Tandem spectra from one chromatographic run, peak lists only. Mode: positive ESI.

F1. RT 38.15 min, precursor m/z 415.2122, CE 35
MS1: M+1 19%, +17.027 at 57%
295.1894	100
133.1355	65
277.0526	55
396.2440	45
406.7985	44
247.2019	34
127.1444	28
279.0798	24
397.2265	21
383.7718	15
151.0418	15
400.1136	13
259.1392	12
145.0054	12
404.1241	10
378.3546	10
240.2791	9
347.1444	9
255.1889	7
340.6883	6
233.1079	5
217.1440	4

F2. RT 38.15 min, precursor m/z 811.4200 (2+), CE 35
737.0294	100
680.2612	38
788.4735	19
1165.5310	15
723.0020	15
736.3821	15
680.9587	12
793.6469	12
666.2829	10
1164.6862	9
1222.5459	7
737.8996	6
1066.4237	6
1166.4945	4
1065.3744	4
667.0861	4
995.5506	4
1221.6804	4
802.0613	3
727.7569	3
794.4422	3
789.4920	2

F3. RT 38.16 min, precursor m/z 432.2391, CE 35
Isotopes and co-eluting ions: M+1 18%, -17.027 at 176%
415.2931	100
414.6573	39
346.1917	8
420.7602	7
421.8978	7
393.3055	6
418.3112	5
402.6605	4
358.0569	4
390.7023	4
266.2065	4
136.0733	3
207.1649	3
267.2759	3
376.1420	3
303.6974	3
386.2630	2
217.1327	2
264.8601	2
396.2127	2
403.4576	2
350.9762	1

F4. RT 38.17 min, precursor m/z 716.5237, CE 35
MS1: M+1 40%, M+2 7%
575.4339	100

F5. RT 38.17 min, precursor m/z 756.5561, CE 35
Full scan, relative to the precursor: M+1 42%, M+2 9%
500.3604	100
627.7114	61
496.2484	56
712.3757	49
734.8721	40
478.4664	37
618.1738	35
722.2462	21
673.4729	19
614.3367	19
615.5692	16
573.2286	13
472.7099	8
658.5760	7
693.5225	6
456.0249	4
571.3553	3
713.1494	3

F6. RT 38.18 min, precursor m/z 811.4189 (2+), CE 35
736.7824	100
680.6019	60
737.4671	37
1165.5355	23
788.2440	18
666.2004	15
722.9470	14
1222.5110	11
788.8864	10
679.8279	10
1066.5055	10
1164.4595	9
793.9744	8
1166.5696	8
727.9949	6
1065.5027	5
995.5117	4
666.9608	4
802.0683	3
994.4909	3
793.2308	3
1221.4065	3

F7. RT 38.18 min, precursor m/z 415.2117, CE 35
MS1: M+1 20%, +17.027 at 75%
119.1166	100
396.2511	56
406.9417	48
295.0662	29
133.1484	27
277.1373	18
397.1313	13
127.1210	12
259.1127	9
199.0307	9
279.1894	8
241.1805	7
403.7015	7
346.9663	6
404.4286	6
392.2903	6
283.8240	5
145.1152	5
405.7000	5
346.0483	5
246.9871	5
399.8918	4

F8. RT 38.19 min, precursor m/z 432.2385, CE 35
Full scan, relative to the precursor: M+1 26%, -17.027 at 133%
415.1562	100
414.3816	19
416.8393	6
267.0341	6
391.3771	5
423.2122	3
385.1978	3
407.2906	3
357.2199	2
328.8759	2
258.2334	2
244.0859	2
337.2533	2
400.2616	2
378.9781	2
386.0629	2
389.8241	2
280.9926	2
403.4875	1

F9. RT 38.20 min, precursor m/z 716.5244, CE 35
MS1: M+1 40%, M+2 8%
575.4532	100

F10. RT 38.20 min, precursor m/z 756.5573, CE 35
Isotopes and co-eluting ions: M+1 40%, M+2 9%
500.4597	100
496.4339	95
594.0415	68
553.4545	67
615.4665	40
747.2164	32
478.3522	29
716.4579	28
606.3858	26
711.1866	22
559.0943	21
575.0955	18
698.3166	18
454.8127	18
412.2656	17
535.6826	15
573.5259	11
639.4452	10
491.4385	9
518.3238	9
520.1967	8
658.2661	5

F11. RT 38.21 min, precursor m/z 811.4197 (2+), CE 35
736.7465	100
680.2218	52
737.4780	35
1165.5049	18
788.2610	18
680.9761	17
723.2651	14
666.2533	14
793.5602	11
1164.5420	9
1066.4534	8
788.9734	8
1222.5024	6
1166.5608	5
1221.5355	4
1065.4276	4
801.9028	4
727.6513	3
728.4379	3
666.9514	3
994.2991	3
308.1697	3

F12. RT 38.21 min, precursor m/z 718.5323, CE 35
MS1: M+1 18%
577.4747	100
576.5787	19
575.4407	9

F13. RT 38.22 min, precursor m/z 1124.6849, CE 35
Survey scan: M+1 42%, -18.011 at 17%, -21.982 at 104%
1066.6208	100
1106.5492	24
1065.7842	13
995.5726	7
1038.6200	4
1096.5762	4
1067.5900	3
864.4763	3
899.1534	2
994.6129	1
967.5876	1
1062.8445	1
949.5219	1
863.4037	1
768.4467	1

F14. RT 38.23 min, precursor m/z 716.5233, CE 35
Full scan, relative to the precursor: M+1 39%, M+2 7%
575.3996	100

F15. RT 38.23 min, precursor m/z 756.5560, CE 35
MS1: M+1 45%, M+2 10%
500.4972	100
711.4035	37
478.3606	35
615.3434	34
496.2075	33
593.9462	23
738.4418	20
518.1043	16
573.4657	14
679.2410	12
623.5569	11
604.7346	11
712.1240	10
655.2664	9
447.3814	9
476.7455	7
576.4850	7
713.5084	7
606.4436	6
634.4615	5
364.7650	4
656.1971	4

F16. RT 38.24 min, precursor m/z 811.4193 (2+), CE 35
736.9807	100
680.2135	40
736.3449	14
788.3431	14
1165.5549	14
666.2010	14
681.0092	13
722.8184	10
793.6547	9
789.0540	8
1164.5891	7
1066.4871	7
1222.4633	6
1166.5471	6
666.9699	5
727.9967	5
1065.4940	4
738.0466	4
1221.4883	4
1223.5680	3
723.5584	3
308.1276	3

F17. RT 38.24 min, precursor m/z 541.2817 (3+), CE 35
736.5139	100
491.3077	12
509.7213	9
525.5454	7
680.0627	5
497.6826	3
737.5662	2
582.6874	1
481.9459	1
626.3784	1
498.3839	1

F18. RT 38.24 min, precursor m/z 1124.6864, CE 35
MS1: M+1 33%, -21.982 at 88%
1066.6428	100
1065.8622	25
1106.6930	23
995.6106	8
1106.0365	6
1067.6342	4
1038.6268	4
1096.6466	3
864.5717	3
899.5862	2
994.5586	2
1062.7412	2
949.5944	1

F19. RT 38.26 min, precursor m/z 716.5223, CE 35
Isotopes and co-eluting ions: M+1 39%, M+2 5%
575.4240	100

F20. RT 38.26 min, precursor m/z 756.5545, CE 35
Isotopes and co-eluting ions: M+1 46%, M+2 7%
496.3209	100
478.4775	71
615.4002	44
500.1880	41
518.6994	34
627.6345	26
601.1574	24
735.2264	22
575.4671	18
593.5108	14
363.2575	14
441.2896	13
711.7935	12
457.5292	11
670.0938	9
573.3300	7
419.2990	7
713.1954	6
500.8483	2

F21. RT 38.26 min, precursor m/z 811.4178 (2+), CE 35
736.9288	100
680.5257	31
788.4998	18
1165.5319	16
666.3964	14
679.9059	11
722.9331	10
793.9288	8
1066.5443	6
1222.5948	6
1164.5410	5
728.1599	5
1166.5806	3
995.4307	3
1221.5603	3
1065.4375	3
723.8497	2
1223.6951	2
681.5747	2
802.5787	2
793.1257	2
308.2186	1

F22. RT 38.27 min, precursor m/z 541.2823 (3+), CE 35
736.5721	100
509.6566	12
491.3602	11
737.4119	5
680.0650	4
525.5184	4
497.9183	2
582.9555	2
626.2894	1
481.8945	1
533.5999	1

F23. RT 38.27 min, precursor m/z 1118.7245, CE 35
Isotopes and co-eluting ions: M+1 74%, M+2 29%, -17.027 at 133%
610.4519	100
878.1931	85
609.6465	83
1036.2418	75
1084.5647	68
366.0968	56
1101.2665	54
522.3771	39
772.6370	28
980.2697	19
1061.1411	18
794.1204	15

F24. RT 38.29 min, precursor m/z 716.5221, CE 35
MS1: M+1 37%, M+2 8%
575.3915	100

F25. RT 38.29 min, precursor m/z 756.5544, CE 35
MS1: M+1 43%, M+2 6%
496.3070	100
478.2383	85
500.4787	36
733.9542	34
734.8412	33
609.5743	31
594.1102	25
615.4556	24
711.7506	13
576.5633	8
699.0983	8
494.5287	8
501.7129	8
573.7011	5
713.5848	4
601.3835	3
519.4494	3

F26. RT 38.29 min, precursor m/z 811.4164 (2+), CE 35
736.8389	100
680.1797	44
737.5576	25
788.4504	21
1165.5515	18
680.9409	16
722.8940	15
793.7581	11
666.2150	10
1164.6401	10
1222.5383	7
728.1281	6
1066.4778	6
1166.4258	5
666.8752	5
1221.7882	4
802.1248	4
995.4971	4
1065.4133	4
994.4934	3
793.0225	3
1223.5388	2

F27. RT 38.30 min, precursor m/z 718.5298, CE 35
577.4481	100
576.6522	26
575.4564	10

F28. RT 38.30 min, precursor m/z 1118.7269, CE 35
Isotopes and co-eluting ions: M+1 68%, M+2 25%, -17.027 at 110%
610.6141	100
609.9011	77
776.3726	62
1100.5309	49
397.3999	38
638.5466	30
666.2672	22
760.5428	21
682.1146	21
460.1655	14

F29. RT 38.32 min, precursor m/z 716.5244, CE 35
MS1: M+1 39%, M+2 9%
575.4270	100

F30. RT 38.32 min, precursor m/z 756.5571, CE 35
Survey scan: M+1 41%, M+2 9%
500.4663	100
615.4684	91
496.4659	90
575.5248	59
573.3731	30
738.1157	25
441.2411	21
627.2935	21
516.2009	18
478.3427	15
544.0638	15
738.8091	15
583.2513	14
518.3798	12
712.5896	11
593.9717	11
609.0161	10
422.1265	9
711.8591	8
727.7007	7
502.5352	7

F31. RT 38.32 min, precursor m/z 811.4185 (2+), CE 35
736.9109	100
680.5135	40
1165.5135	16
788.3055	11
666.1940	10
679.8081	9
722.8947	8
737.8509	8
793.6201	7
1222.5349	7
789.0311	5
1066.5331	5
1164.4927	5
728.4466	5
1166.5667	5
727.8166	3
723.5773	3
681.4316	3
802.0670	3
794.4698	3
1065.5659	2
994.3539	2

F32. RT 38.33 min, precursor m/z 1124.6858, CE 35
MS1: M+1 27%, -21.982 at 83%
1066.6282	100
1065.6111	34
1106.6548	24
1105.7400	8
995.5842	7
1067.6790	4
1038.7291	4
1096.6177	3
994.7927	3
864.4735	2
899.5298	2
1037.8158	1
949.5378	1
1095.7246	1
863.5164	1
1062.7551	1
898.5520	1

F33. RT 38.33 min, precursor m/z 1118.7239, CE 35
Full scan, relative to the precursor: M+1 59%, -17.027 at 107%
609.7673	100
486.3853	45
986.7318	39
615.6859	37
397.3612	29
1100.8282	27
908.2683	26
482.0238	16
682.4585	12
956.2754	10

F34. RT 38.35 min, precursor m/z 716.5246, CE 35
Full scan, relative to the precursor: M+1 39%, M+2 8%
575.4122	100

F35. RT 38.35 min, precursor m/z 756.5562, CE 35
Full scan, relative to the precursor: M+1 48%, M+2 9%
478.2912	100
500.3105	56
496.2437	55
599.9775	49
571.6655	48
572.9893	46
712.8010	39
601.6706	36
573.7057	31
737.4863	28
615.6401	19
698.2265	18
419.0323	14
739.5179	13
474.4908	12
710.9907	10
696.8682	10
464.4880	7
473.2156	6

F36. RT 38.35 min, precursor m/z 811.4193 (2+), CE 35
736.8967	100
680.6423	36
679.9489	18
1165.5366	16
788.2425	14
666.5195	11
723.0693	11
793.6631	9
1164.5437	9
1222.4966	6
788.8603	6
1066.5367	5
1065.4800	4
1166.6169	4
737.9097	4
727.9131	4
1221.5767	3
794.4736	3
802.0300	3
722.3782	3
995.5310	2
1223.4916	2

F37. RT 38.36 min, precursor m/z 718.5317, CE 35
577.4451	100
576.6846	26
575.4344	13

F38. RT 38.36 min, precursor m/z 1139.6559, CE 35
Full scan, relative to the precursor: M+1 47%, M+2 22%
1081.5276	100
1121.5702	39
1010.4882	4
1053.6129	3
1082.6162	3
1111.5647	3
914.5840	2
879.4202	1

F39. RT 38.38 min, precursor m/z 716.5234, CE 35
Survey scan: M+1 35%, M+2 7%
575.4042	100

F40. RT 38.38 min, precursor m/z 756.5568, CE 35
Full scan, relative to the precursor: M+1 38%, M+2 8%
575.5801	100
496.5986	81
500.5143	71
628.3117	41
478.2985	34
573.4044	33
594.8183	24
615.7519	24
559.4998	17
225.2860	12
375.1473	10
419.4874	9
571.6017	7
471.0255	6
420.1039	6

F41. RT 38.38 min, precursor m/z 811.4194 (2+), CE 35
736.7443	100
680.1815	47
737.4592	33
788.6473	23
1165.4725	19
680.8630	15
722.8297	15
666.2075	13
1222.5570	9
794.0357	9
728.0880	7
1164.4722	7
1066.4905	7
1166.5083	6
793.3375	5
723.5036	5
1065.4141	4
802.1010	4
995.4414	3
1221.5276	3
1067.4185	3
666.8869	2

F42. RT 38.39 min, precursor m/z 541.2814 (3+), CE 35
736.5189	100
509.7382	11
491.3687	10
525.7584	6
680.1030	4
497.8953	3
626.2381	2
737.5441	1
456.2342	1
482.1005	1
582.6259	1
524.9695	1

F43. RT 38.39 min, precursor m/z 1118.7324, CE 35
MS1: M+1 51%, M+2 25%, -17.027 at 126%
830.5093	100
610.5486	81
738.7556	64
458.0737	61
1012.1504	49
794.8190	40
801.2957	39
795.6647	33
1091.6338	33
987.1527	28
876.8716	28
609.8955	19
527.2401	14

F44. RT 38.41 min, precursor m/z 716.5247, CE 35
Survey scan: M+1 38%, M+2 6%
575.4343	100

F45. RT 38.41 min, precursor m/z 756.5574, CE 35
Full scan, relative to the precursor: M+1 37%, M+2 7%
478.4098	100
500.3893	86
615.8813	85
496.3992	78
573.5982	51
570.0136	44
494.4931	36
738.6498	17
713.4476	13
518.0288	12
317.0665	10
609.3152	8
712.7820	6

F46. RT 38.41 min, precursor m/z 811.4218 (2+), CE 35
736.9474	100
680.4808	45
788.4556	15
1165.5256	13
722.7950	9
666.1548	7
1066.5042	7
793.5167	7
679.7909	6
1164.4690	6
1222.5100	5
1166.5027	5
666.7872	5
723.5112	4
728.1644	4
737.9943	4
1065.4546	3
1223.5603	3
794.7476	3
1221.4799	3
681.4227	2
802.2295	2

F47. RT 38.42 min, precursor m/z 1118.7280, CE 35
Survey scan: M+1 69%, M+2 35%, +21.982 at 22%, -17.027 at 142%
809.6151	100
829.4491	83
610.4241	56
682.6450	44
777.8022	44
700.9943	38
668.3953	34
953.5930	26
429.7183	26
792.3719	25
938.5740	23
834.7672	19
649.4841	19
1100.7610	18
926.5619	17
609.4575	14
1090.2349	11
819.5344	8

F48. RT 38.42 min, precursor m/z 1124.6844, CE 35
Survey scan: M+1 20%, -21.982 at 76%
1066.5861	100
1065.5841	26
1106.5955	22
1105.7449	6
995.5507	6
1038.6501	4
1096.6414	3
1067.5955	3
994.5737	3
864.4651	2
899.5813	1
1062.7180	1
1037.7000	1
1095.6211	1

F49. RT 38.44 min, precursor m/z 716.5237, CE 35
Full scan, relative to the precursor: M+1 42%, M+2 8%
575.4073	100

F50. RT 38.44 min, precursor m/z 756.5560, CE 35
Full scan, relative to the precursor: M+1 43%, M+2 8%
500.3880	100
478.4169	29
737.9188	15
419.2664	11
518.4338	10
442.1181	9
496.4373	9
573.5639	9
712.1445	8
615.5120	7
734.2112	6
624.6067	6
720.5172	5
501.1566	5
702.3671	4
457.1583	3
576.8126	3
719.0651	2
713.2026	1

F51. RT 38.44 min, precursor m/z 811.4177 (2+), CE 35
736.7946	100
680.2303	48
737.5406	35
1165.4515	24
788.5053	24
680.9755	15
722.8508	13
666.1677	12
793.5862	12
1164.5033	10
1066.5048	7
1222.5061	6
1166.4626	6
802.0972	5
1065.4846	4
666.9929	4
794.5250	4
723.5633	4
1221.6073	3
995.5132	3
1223.5663	3
308.1965	3

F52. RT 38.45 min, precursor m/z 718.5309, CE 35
577.4837	100
576.6843	24
575.4090	10

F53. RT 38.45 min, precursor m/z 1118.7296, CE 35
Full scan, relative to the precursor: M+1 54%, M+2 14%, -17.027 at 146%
610.2968	100
1060.1973	85
822.0233	79
578.3088	44
609.4006	35
938.9514	33
1100.2073	29
783.6874	23
576.5990	15
956.5511	15

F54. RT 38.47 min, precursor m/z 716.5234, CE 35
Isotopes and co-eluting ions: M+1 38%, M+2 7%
575.4363	100

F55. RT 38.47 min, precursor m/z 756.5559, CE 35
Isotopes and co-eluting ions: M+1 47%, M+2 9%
478.3507	100
496.3881	80
500.3332	63
734.3352	33
455.9556	32
627.7928	29
709.9091	23
441.6760	21
615.3195	18
573.5368	18
711.2694	15
363.2095	14
738.1017	13
495.4366	13
713.3939	11
575.2521	6
740.7112	4

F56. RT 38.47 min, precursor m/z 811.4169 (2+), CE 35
736.7739	100
680.2325	51
737.4567	34
788.5065	24
680.9619	23
1165.4894	18
666.2145	15
728.0710	11
1164.5496	10
1222.5433	9
722.7506	9
794.1057	8
1066.4312	7
793.5021	7
667.0061	5
1065.4717	5
723.4980	5
1166.5547	4
1221.5013	4
802.0812	4
995.4683	3
308.2802	3

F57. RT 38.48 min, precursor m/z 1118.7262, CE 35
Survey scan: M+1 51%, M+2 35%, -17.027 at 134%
609.6240	100
356.2885	46
956.6968	35
317.1308	31
1046.3833	31
663.3290	31
767.7630	20
638.5944	18
665.2596	12
1067.6101	10

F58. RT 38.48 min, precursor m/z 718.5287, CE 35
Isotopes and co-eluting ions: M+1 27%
577.4651	100
576.6696	24
575.4214	11

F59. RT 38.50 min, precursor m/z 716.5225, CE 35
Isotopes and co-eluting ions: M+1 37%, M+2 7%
575.5063	100

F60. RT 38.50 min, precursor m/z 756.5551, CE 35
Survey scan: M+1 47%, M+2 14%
606.2168	100
500.5565	79
573.3257	75
478.2802	50
693.1979	46
492.5228	42
658.4401	24
615.6882	23
499.6780	21
594.1331	19
497.9591	18
469.2453	18
496.3885	17
317.6885	15
501.3306	13
587.6601	10
415.1252	9
571.5143	4

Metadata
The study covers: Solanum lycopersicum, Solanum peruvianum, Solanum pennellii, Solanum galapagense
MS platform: LTQ-FT (Thermo Fisher Scientific)
Sample: organism: Solanum peruvianum; cultivar: LA0372; tissue: fruit
Data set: Comparison of fruit metabolites among tomato varieties 2
Repository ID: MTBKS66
